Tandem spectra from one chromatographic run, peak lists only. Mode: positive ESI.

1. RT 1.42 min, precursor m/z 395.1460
(178.980;440);
(192.991;414);
(242.988;440);
(245.033;480);
(278.092;568);
(305.046;460);
(312.166;507);
(312.967;715);
(331.032;401);
(355.980;470);
(357.023;424);
(377.001;565);
(377.179;999);
(378.177;450)

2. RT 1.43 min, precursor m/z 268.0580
(136.062;380);
(137.062;57);
(141.994;47);
(153.994;54);
(154.020;62);
(155.001;30);
(180.979;45);
(184.006;999);
(185.010;101);
(185.985;30);
(227.992;125);
(228.017;586);
(228.996;26);
(229.025;27)

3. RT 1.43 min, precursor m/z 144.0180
(87.043;33);
(88.979;56);
(92.051;71);
(99.016;70);
(102.017;256);
(103.055;235);
(103.957;56);
(104.951;61);
(105.948;31);
(112.040;999);
(113.043;56);
(124.841;112);
(128.066;89);
(144.014;248)

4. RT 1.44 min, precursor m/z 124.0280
(76.015;79);
(95.051;159);
(96.046;79);
(108.043;450);
(108.052;145);
(109.051;999);
(110.039;63);
(110.058;177)

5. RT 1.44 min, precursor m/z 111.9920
(84.086;500);
(95.025;999);
(96.955;381)

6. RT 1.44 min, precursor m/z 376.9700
(166.050;209);
(194.079;207);
(198.032;187);
(217.965;343);
(233.957;671);
(233.968;618);
(297.110;219);
(317.006;206);
(333.143;366);
(335.151;668);
(335.170;999);
(336.164;486);
(337.179;455);
(338.189;267)

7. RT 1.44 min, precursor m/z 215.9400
(77.039;363);
(112.039;384);
(113.005;363);
(133.920;805);
(139.005;670);
(141.008;999);
(142.905;573);
(173.074;490);
(191.026;464);
(198.997;682);
(199.046;417);
(201.045;676);
(201.065;457);
(203.137;531)

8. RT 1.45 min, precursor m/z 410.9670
(184.007;314);
(200.003;300);
(238.975;271);
(321.016;300);
(327.972;240);
(328.977;999);
(328.995;422);
(329.985;294);
(331.962;436);
(370.001;980);
(370.049;235);
(377.008;677);
(378.013;296);
(396.267;304)

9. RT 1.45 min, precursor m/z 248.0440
(79.030;975);
(100.971;677);
(165.978;533);
(166.968;776);
(167.918;496);
(191.987;509);
(192.981;793);
(206.997;519);
(208.005;999);
(211.027;564);
(219.121;697);
(223.056;543);
(229.045;882);
(229.097;485)

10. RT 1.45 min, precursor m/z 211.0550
(121.063;164);
(122.063;255);
(134.056;231);
(134.064;287);
(138.065;182);
(152.074;999);
(163.041;151);
(167.063;179);
(171.028;271);
(171.061;279);
(172.020;645);
(181.112;206);
(192.038;843);
(192.103;149)

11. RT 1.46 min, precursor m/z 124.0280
(81.057;238);
(82.057;233);
(85.048;196);
(95.067;210);
(100.016;271);
(108.045;697);
(109.027;364);
(109.037;232);
(109.052;999);
(110.028;724)

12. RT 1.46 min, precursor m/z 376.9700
(173.937;140);
(199.999;175);
(218.873;99);
(228.019;120);
(233.962;999);
(235.961;345);
(251.185;144);
(283.232;93);
(293.222;98);
(298.983;151);
(333.146;149);
(335.166;933);
(336.166;232);
(337.185;125)

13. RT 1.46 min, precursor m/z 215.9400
(132.961;241);
(141.006;555);
(142.909;355);
(148.998;289);
(153.813;222);
(156.981;233);
(168.028;257);
(172.097;260);
(173.068;395);
(174.024;358);
(175.008;375);
(198.060;336);
(199.997;233);
(201.046;999)

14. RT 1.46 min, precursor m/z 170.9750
(78.997;77);
(89.940;120);
(96.961;533);
(112.959;194);
(113.960;68);
(119.023;73);
(128.950;260);
(128.960;75);
(130.966;112);
(135.059;67);
(143.039;73);
(152.034;999);
(152.082;87);
(153.034;136)

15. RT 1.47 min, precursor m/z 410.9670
(156.024;196);
(184.013;226);
(185.015;224);
(200.004;152);
(286.058;147);
(321.016;381);
(323.035;335);
(328.976;879);
(328.994;163);
(329.975;230);
(331.949;204);
(370.006;530);
(371.016;196);
(377.008;999)

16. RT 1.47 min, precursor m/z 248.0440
(158.994;581);
(163.041;621);
(166.949;598);
(178.065;581);
(202.084;587);
(205.998;584);
(207.994;999);
(208.009;631);
(213.061;786);
(229.028;625);
(229.045;643);
(230.028;617);
(230.079;638);
(232.009;615)

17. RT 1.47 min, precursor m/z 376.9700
(200.004;111);
(201.047;68);
(217.964;117);
(233.959;999);
(235.959;312);
(249.001;73);
(251.016;118);
(251.181;99);
(275.049;76);
(293.228;72);
(335.167;861);
(336.018;100);
(336.168;130);
(337.175;72)

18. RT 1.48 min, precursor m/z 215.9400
(87.908;248);
(115.054;281);
(138.019;237);
(141.010;946);
(157.986;430);
(158.923;292);
(166.047;401);
(174.994;253);
(175.010;750);
(178.967;268);
(198.990;292);
(201.037;253);
(201.049;999);
(201.068;350)

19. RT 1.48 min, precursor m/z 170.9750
(71.927;114);
(90.904;105);
(96.963;484);
(97.961;67);
(110.019;76);
(112.961;78);
(124.034;68);
(128.950;348);
(129.071;80);
(130.964;68);
(135.011;97);
(152.036;999);
(152.077;68);
(153.037;142)

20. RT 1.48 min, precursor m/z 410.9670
(97.062;268);
(170.002;268);
(200.003;985);
(238.044;284);
(241.201;342);
(283.992;387);
(303.004;346);
(321.018;268);
(325.045;291);
(328.973;999);
(329.974;544);
(331.947;282);
(370.000;597);
(377.013;292)

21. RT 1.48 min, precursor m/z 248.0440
(133.060;538);
(139.978;506);
(162.990;551);
(163.033;786);
(167.989;622);
(169.907;714);
(188.072;999);
(188.904;637);
(191.068;511);
(210.023;524);
(210.993;727);
(217.156;669);
(232.058;553);
(232.072;703)

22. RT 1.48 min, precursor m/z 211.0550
(128.030;166);
(131.928;327);
(134.057;268);
(146.970;129);
(152.073;999);
(164.041;210);
(170.009;183);
(171.014;152);
(172.010;316);
(172.023;886);
(173.024;193);
(192.037;827);
(192.102;277);
(194.077;399)

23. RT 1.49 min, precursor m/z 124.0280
(67.058;119);
(68.041;252);
(77.042;86);
(79.021;344);
(81.036;225);
(97.031;60);
(97.070;119);
(109.053;999);
(110.021;665);
(111.033;238)

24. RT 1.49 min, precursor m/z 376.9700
(94.030;134);
(126.057;83);
(139.981;130);
(145.948;118);
(157.989;90);
(233.963;999);
(235.955;379);
(291.054;105);
(333.149;130);
(334.160;112);
(335.167;703);
(336.021;86);
(336.166;226);
(337.179;268)

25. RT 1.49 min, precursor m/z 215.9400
(118.963;196);
(135.016;147);
(141.009;288);
(144.023;173);
(144.088;208);
(155.976;164);
(175.006;191);
(175.078;282);
(185.029;219);
(189.057;191);
(190.077;192);
(192.065;202);
(196.995;280);
(201.048;999)

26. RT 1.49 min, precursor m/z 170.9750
(55.934;151);
(67.936;82);
(71.926;83);
(83.010;85);
(89.939;70);
(96.962;484);
(108.042;81);
(111.060;69);
(112.957;253);
(128.950;546);
(130.962;173);
(152.035;999);
(152.079;83);
(153.036;87)

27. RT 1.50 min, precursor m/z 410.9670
(199.998;528);
(224.007;248);
(228.026;221);
(321.017;499);
(325.914;309);
(328.973;836);
(329.971;298);
(330.998;425);
(331.955;322);
(331.985;281);
(332.971;320);
(369.997;367);
(370.971;263);
(377.007;999)

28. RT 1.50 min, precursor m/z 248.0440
(133.061;371);
(139.040;349);
(149.096;399);
(152.071;339);
(158.977;383);
(164.079;330);
(188.069;999);
(205.006;537);
(208.006;356);
(208.100;355);
(208.999;738);
(209.011;350);
(210.990;352);
(211.018;480)

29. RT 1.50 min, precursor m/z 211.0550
(96.962;274);
(134.060;807);
(139.983;257);
(140.070;477);
(151.087;306);
(152.072;999);
(170.982;526);
(171.033;253);
(172.005;304);
(172.022;668);
(172.999;317);
(192.035;425);
(194.080;471);
(194.953;431)

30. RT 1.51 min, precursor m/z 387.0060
(150.070;126);
(169.992;248);
(200.001;812);
(201.002;164);
(227.998;130);
(236.934;111);
(243.990;999);
(244.995;154);
(282.010;109);
(304.970;109);
(327.079;110);
(330.018;106);
(346.175;130);
(349.011;126)

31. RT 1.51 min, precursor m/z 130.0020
(112.040;999);
(113.043;65)

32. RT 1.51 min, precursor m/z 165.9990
(84.940;33);
(96.960;91);
(107.073;26);
(120.079;33);
(124.958;35);
(128.955;31);
(138.054;36);
(148.075;36);
(149.037;29);
(149.075;94);
(150.074;999);
(151.079;58);
(152.035;76)

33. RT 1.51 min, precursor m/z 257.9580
(99.044;386);
(122.977;406);
(137.971;566);
(139.981;752);
(146.054;371);
(155.996;386);
(174.965;416);
(179.970;999);
(203.035;474);
(216.975;557);
(217.010;454);
(219.961;469);
(224.085;430);
(234.083;552)

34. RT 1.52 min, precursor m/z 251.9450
(165.041;585);
(168.974;999);
(169.989;517);
(187.101;744);
(192.984;546);
(200.011;504);
(207.016;631);
(209.127;601);
(210.989;720);
(211.981;511);
(212.035;690);
(212.981;682);
(213.063;539);
(213.980;505)

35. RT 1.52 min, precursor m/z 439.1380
(248.085;443);
(248.099;392);
(311.163;520);
(312.175;470);
(331.967;495);
(332.966;687);
(341.976;762);
(359.962;657);
(359.997;580);
(360.958;840);
(400.973;496);
(400.991;553);
(401.018;631);
(401.992;999)

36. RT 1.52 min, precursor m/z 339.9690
(166.978;350);
(167.984;291);
(180.977;249);
(183.000;266);
(207.106;193);
(210.009;195);
(250.990;296);
(255.010;230);
(297.961;280);
(299.016;189);
(300.019;213);
(300.307;193);
(301.068;999);
(301.084;566)

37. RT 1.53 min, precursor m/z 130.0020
(58.065;45);
(112.040;999);
(113.044;73);
(113.980;46);
(120.021;56);
(126.059;40)

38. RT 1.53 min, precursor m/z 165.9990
(84.939;105);
(94.963;76);
(96.961;544);
(120.079;193);
(122.063;66);
(124.042;152);
(128.949;390);
(137.024;66);
(139.035;66);
(149.018;69);
(149.076;104);
(149.959;97);
(150.073;999);
(152.034;166)

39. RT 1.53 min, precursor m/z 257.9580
(130.965;583);
(131.968;630);
(146.056;999);
(153.988;610);
(164.983;878);
(173.071;791);
(176.937;591);
(176.963;771);
(184.972;704);
(193.988;623);
(198.028;836);
(214.006;630);
(217.953;637);
(229.071;603)

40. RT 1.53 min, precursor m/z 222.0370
(97.970;999);
(113.964;229);
(137.963;265);
(140.964;205);
(141.958;278);
(151.062;140);
(162.082;204);
(164.075;148);
(178.076;426);
(181.989;231);
(183.931;170);
(204.091;340);
(206.089;212);
(207.032;232)

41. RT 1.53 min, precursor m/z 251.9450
(92.012;468);
(132.905;437);
(142.986;554);
(166.968;672);
(167.042;437);
(169.994;683);
(178.083;488);
(210.993;620);
(211.080;645);
(212.078;437);
(212.998;999);
(213.057;636);
(224.087;441);
(235.021;898)

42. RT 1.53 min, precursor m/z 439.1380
(238.063;371);
(248.093;999);
(311.160;373);
(312.168;319);
(331.965;523);
(332.967;588);
(341.974;717);
(354.146;307);
(360.967;598);
(360.995;376);
(361.029;323);
(397.293;393);
(400.986;624);
(401.989;680)

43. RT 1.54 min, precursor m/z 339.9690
(181.975;100);
(194.998;109);
(213.890;155);
(216.827;93);
(224.994;118);
(244.996;145);
(251.106;97);
(252.987;252);
(274.077;93);
(301.010;161);
(301.075;999);
(302.073;283);
(302.265;131);
(321.003;145)

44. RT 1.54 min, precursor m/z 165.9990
(96.959;999);
(99.019;146);
(100.956;158);
(108.964;173);
(120.082;225);
(124.073;121);
(124.956;180);
(128.954;317);
(137.059;146);
(138.096;209);
(149.047;170);
(149.074;275);
(150.050;149);
(150.074;858)

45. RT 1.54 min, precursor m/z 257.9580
(128.053;323);
(168.989;538);
(171.992;323);
(173.968;999);
(174.992;374);
(176.930;526);
(194.982;365);
(198.033;406);
(205.047;399);
(217.002;376);
(217.960;448);
(217.989;495);
(219.971;655);
(242.055;301)

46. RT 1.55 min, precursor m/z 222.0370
(97.970;999);
(108.044;149);
(113.963;247);
(121.064;142);
(139.964;120);
(140.965;264);
(141.958;495);
(141.967;151);
(142.904;271);
(162.075;244);
(179.038;110);
(204.069;137);
(204.088;335);
(207.031;424)

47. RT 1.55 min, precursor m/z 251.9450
(113.093;827);
(140.961;355);
(153.036;353);
(169.993;478);
(180.933;431);
(185.135;380);
(189.058;517);
(193.982;421);
(195.114;358);
(210.961;357);
(212.983;639);
(213.057;999);
(223.051;421);
(234.066;451)

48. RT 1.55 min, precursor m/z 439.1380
(166.051;547);
(248.094;594);
(311.174;520);
(331.958;523);
(331.977;369);
(332.972;827);
(341.979;432);
(357.314;287);
(357.975;368);
(360.970;645);
(397.293;609);
(398.301;350);
(400.985;999);
(401.991;400)

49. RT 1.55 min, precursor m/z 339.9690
(168.023;166);
(174.096;177);
(175.019;184);
(192.975;195);
(198.982;225);
(201.864;192);
(252.990;201);
(257.019;241);
(259.858;266);
(260.977;171);
(299.012;184);
(301.073;999);
(302.078;253);
(305.068;267)

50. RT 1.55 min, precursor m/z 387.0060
(142.001;342);
(161.059;400);
(201.085;449);
(260.030;378);
(278.981;316);
(290.975;559);
(298.991;999);
(304.873;342);
(313.001;414);
(316.990;360);
(321.016;461);
(368.225;542);
(368.242;541);
(370.106;442)

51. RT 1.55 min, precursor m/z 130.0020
(65.036;130);
(77.037;169);
(79.056;235);
(103.056;247);
(112.040;999);
(113.962;121)

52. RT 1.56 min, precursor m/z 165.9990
(82.063;91);
(83.929;114);
(96.961;999);
(120.082;676);
(124.040;140);
(124.955;131);
(128.951;778);
(138.036;190);
(148.077;236);
(149.082;93);
(150.054;125);
(150.063;134);
(150.074;333);
(152.039;112)

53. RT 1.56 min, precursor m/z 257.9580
(114.950;655);
(150.975;549);
(168.069;622);
(172.860;682);
(176.022;850);
(176.964;999);
(177.977;733);
(194.942;722);
(199.994;682);
(210.096;682);
(216.982;599);
(217.994;725);
(220.027;910);
(242.095;727)

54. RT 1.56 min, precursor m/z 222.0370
(91.057;156);
(97.968;999);
(113.963;182);
(119.045;132);
(136.060;136);
(141.961;327);
(164.067;219);
(165.057;157);
(166.054;135);
(178.072;232);
(181.988;144);
(182.000;140);
(183.933;209);
(207.029;344)

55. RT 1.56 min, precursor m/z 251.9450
(156.062;440);
(163.972;362);
(164.073;521);
(166.977;598);
(172.967;610);
(178.057;428);
(194.010;580);
(194.976;389);
(210.985;511);
(213.060;999);
(234.073;402);
(235.066;401);
(236.065;381);
(238.099;550)

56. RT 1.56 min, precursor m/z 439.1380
(166.050;353);
(180.971;281);
(248.098;481);
(260.982;444);
(332.963;752);
(341.978;999);
(359.997;354);
(360.964;875);
(383.007;348);
(397.297;444);
(399.996;446);
(400.982;322);
(400.998;525);
(401.991;916)

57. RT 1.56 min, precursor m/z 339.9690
(88.970;134);
(168.880;193);
(212.970;334);
(223.017;163);
(224.989;156);
(252.013;122);
(252.986;240);
(255.066;139);
(257.016;166);
(259.976;148);
(260.994;176);
(299.954;144);
(301.076;999);
(302.078;328)

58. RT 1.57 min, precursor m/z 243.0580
(70.066;999);
(138.066;770);
(144.103;829);
(157.097;436);
(158.080;469);
(160.090;429);
(199.017;419);
(199.122;436);
(199.999;553);
(201.104;454);
(202.101;441);
(209.018;426);
(227.085;527);
(228.995;372)

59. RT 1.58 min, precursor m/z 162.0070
(89.043;289);
(105.068;172);
(120.082;255);
(124.956;380);
(134.063;337);
(135.045;295);
(135.093;463);
(136.073;340);
(143.063;168);
(144.044;999);
(145.018;370);
(145.048;371);
(146.054;249);
(148.046;415)

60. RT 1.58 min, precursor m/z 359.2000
(72.077;595);
(231.968;636);
(237.979;552);
(244.180;999);
(248.003;571);
(272.972;618);
(275.016;890);
(280.017;487);
(308.996;478);
(318.031;583);
(319.071;471);
(320.000;640);
(321.009;669);
(342.093;474)

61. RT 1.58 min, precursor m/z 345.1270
(140.074;426);
(173.043;412);
(204.959;501);
(206.084;999);
(222.962;418);
(245.108;489);
(252.948;552);
(256.968;710);
(261.981;466);
(264.944;422);
(285.092;420);
(298.996;617);
(307.011;465);
(326.966;522)

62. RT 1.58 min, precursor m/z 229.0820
(137.059;594);
(149.997;485);
(152.065;988);
(156.102;999);
(166.093;463);
(167.985;705);
(185.137;480);
(189.928;590);
(201.054;728);
(202.062;514);
(210.075;452);
(213.002;497);
(214.097;840);
(215.087;508)

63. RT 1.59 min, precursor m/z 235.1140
(122.940;461);
(151.044;372);
(152.913;364);
(157.006;396);
(170.909;358);
(193.933;631);
(194.998;873);
(195.086;999);
(195.981;368);
(198.018;428);
(207.064;582);
(218.048;491);
(218.080;635);
(220.098;413)

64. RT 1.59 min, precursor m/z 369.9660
(172.867;336);
(196.953;363);
(211.031;382);
(243.009;400);
(250.984;330);
(266.999;809);
(309.055;335);
(312.087;330);
(331.150;318);
(332.164;320);
(333.023;876);
(348.940;327);
(355.058;999);
(355.076;948)

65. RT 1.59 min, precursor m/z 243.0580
(70.068;753);
(77.036;448);
(126.031;503);
(159.083;511);
(165.072;850);
(171.049;469);
(183.074;446);
(183.086;999);
(187.081;473);
(197.128;516);
(200.090;415);
(200.998;488);
(224.094;605);
(229.101;456)

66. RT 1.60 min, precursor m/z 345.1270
(104.072;355);
(206.078;999);
(210.970;375);
(245.117;610);
(266.101;373);
(266.956;409);
(279.996;324);
(299.011;430);
(301.947;370);
(305.007;331);
(306.002;497);
(307.012;455);
(327.160;419);
(329.023;360)

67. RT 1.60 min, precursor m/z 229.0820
(123.034;637);
(123.045;746);
(145.006;880);
(152.007;854);
(156.043;693);
(167.978;932);
(172.107;999);
(175.143;699);
(182.085;640);
(184.097;757);
(186.953;744);
(188.072;932);
(192.001;803);
(213.035;851)

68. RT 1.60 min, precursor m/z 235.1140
(150.994;547);
(151.041;710);
(155.975;527);
(166.007;519);
(172.987;629);
(186.004;462);
(189.044;492);
(194.954;562);
(195.091;893);
(196.997;705);
(207.063;629);
(218.051;603);
(218.077;999);
(219.080;455)

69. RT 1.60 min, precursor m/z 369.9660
(144.959;568);
(176.024;743);
(198.965;564);
(226.011;479);
(235.061;475);
(236.041;594);
(266.991;636);
(267.007;999);
(274.296;546);
(284.017;735);
(314.007;572);
(329.049;639);
(331.963;446);
(355.064;617)

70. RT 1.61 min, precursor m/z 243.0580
(115.950;550);
(158.026;575);
(162.964;547);
(163.150;489);
(166.047;999);
(192.979;574);
(198.075;536);
(201.101;542);
(204.065;712);
(206.003;485);
(209.055;446);
(224.089;514);
(225.098;893);
(226.092;544)

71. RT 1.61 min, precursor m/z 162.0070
(83.931;286);
(108.046;168);
(117.034;193);
(119.073;233);
(124.956;284);
(134.065;350);
(135.042;340);
(135.062;197);
(135.093;243);
(136.041;220);
(144.030;164);
(144.044;999);
(145.026;219);
(147.046;820)

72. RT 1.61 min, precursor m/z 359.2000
(244.994;506);
(254.862;383);
(259.834;463);
(261.123;999);
(261.987;582);
(275.003;705);
(277.031;714);
(278.019;545);
(298.031;496);
(300.044;387);
(301.025;523);
(319.002;702);
(321.040;530);
(344.238;497)

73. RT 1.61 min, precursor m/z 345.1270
(104.071;854);
(140.072;923);
(141.075;464);
(178.978;394);
(206.080;937);
(222.970;624);
(228.084;846);
(239.028;346);
(245.099;533);
(245.114;999);
(261.974;376);
(285.078;341);
(303.017;344);
(327.159;570)

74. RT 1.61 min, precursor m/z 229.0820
(129.071;435);
(145.024;392);
(166.089;260);
(169.018;999);
(172.073;423);
(172.110;986);
(173.965;319);
(186.012;285);
(187.984;278);
(195.061;435);
(197.016;383);
(201.046;288);
(210.109;257);
(229.079;264)

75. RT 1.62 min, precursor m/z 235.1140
(178.071;345);
(180.110;647);
(190.086;405);
(193.102;568);
(193.927;671);
(195.087;496);
(195.933;479);
(196.006;562);
(197.965;345);
(217.055;366);
(218.090;417);
(219.037;330);
(220.104;413);
(235.111;999)

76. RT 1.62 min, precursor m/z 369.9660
(192.064;154);
(221.055;164);
(264.052;280);
(266.998;215);
(268.982;167);
(288.973;241);
(295.040;203);
(312.015;148);
(328.007;149);
(328.018;252);
(332.177;147);
(333.107;248);
(351.167;235);
(355.064;999)

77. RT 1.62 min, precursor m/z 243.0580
(106.059;705);
(150.058;433);
(158.009;447);
(160.058;525);
(165.076;691);
(181.061;465);
(183.084;798);
(192.980;424);
(200.109;410);
(201.041;455);
(205.012;404);
(219.061;414);
(225.100;999);
(226.055;414)

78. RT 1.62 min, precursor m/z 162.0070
(105.053;61);
(122.060;70);
(127.976;93);
(134.061;101);
(135.043;159);
(135.064;62);
(135.074;113);
(135.094;144);
(136.076;93);
(144.044;999);
(145.031;105);
(145.075;137);
(146.077;71);
(149.053;133)

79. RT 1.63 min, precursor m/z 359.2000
(113.941;718);
(182.989;493);
(236.213;543);
(238.979;468);
(245.193;451);
(254.866;585);
(255.091;472);
(275.004;570);
(316.102;547);
(317.015;557);
(321.004;791);
(321.993;614);
(341.015;999);
(341.034;921)

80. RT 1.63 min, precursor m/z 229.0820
(87.041;460);
(97.970;439);
(116.943;408);
(163.941;411);
(166.040;369);
(170.112;481);
(171.025;397);
(172.106;999);
(176.071;365);
(184.097;751);
(190.992;592);
(211.059;369);
(212.020;546);
(215.063;374)

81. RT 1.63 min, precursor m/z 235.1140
(151.041;393);
(155.973;386);
(163.029;360);
(179.109;369);
(190.061;421);
(193.107;429);
(193.932;244);
(195.090;728);
(196.004;523);
(196.017;245);
(197.983;267);
(217.047;342);
(218.101;247);
(235.112;999)

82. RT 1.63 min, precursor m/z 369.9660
(101.062;253);
(240.957;270);
(244.031;247);
(264.045;340);
(266.999;250);
(275.062;298);
(283.026;425);
(293.066;303);
(309.080;269);
(312.034;371);
(329.990;294);
(333.059;338);
(355.068;999);
(356.071;244)

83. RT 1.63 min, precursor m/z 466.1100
(244.945;954);
(250.972;804);
(253.012;912);
(316.970;703);
(334.153;731);
(339.191;987);
(339.974;752);
(346.989;738);
(358.015;912);
(369.999;753);
(375.116;999);
(385.992;856);
(389.036;877);
(450.087;863)

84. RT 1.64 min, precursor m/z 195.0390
(110.072;72);
(138.067;999);
(139.069;55)

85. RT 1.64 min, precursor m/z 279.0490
(119.038;31);
(136.062;999);
(137.065;47);
(201.047;313)

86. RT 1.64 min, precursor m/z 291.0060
(136.059;138);
(191.039;179);
(207.029;587);
(217.049;376);
(235.060;204);
(245.045;454);
(247.056;170);
(249.980;174);
(251.998;132);
(252.992;337);
(262.070;194);
(263.051;342);
(264.063;658);
(275.055;999)

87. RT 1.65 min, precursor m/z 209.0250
(106.030;236);
(124.042;84);
(126.952;58);
(137.060;74);
(147.044;50);
(148.073;36);
(162.081;73);
(163.035;58);
(191.034;999);
(191.084;37);
(192.039;199);
(192.062;43);
(192.099;57);
(194.093;49)

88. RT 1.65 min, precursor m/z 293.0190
(136.045;145);
(180.040;321);
(191.029;170);
(207.031;160);
(208.033;143);
(209.985;165);
(236.074;338);
(246.049;169);
(249.042;138);
(252.000;196);
(252.993;468);
(264.067;170);
(275.056;999);
(276.059;238)

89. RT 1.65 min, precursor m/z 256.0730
(111.044;533);
(164.071;544);
(165.072;482);
(173.968;999);
(176.045;540);
(176.969;446);
(195.075;415);
(196.098;577);
(224.091;984);
(225.091;774);
(230.084;437);
(239.001;507);
(239.080;408);
(242.094;468)

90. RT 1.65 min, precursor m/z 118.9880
(60.986;166);
(77.016;91);
(77.039;170);
(92.028;999);
(93.039;556);
(94.062;232);
(95.069;174);
(96.047;57);
(102.015;236);
(104.055;137);
(105.061;54)

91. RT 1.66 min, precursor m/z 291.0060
(207.028;807);
(217.051;285);
(219.066;193);
(234.078;245);
(235.073;179);
(236.064;244);
(245.045;468);
(247.061;202);
(252.990;361);
(262.071;229);
(263.054;468);
(264.062;725);
(272.090;176);
(275.057;999)

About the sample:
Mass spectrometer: Xevo TQ MS
Run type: pooled QC
Study: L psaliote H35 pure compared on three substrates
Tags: Hyperparasite fungi
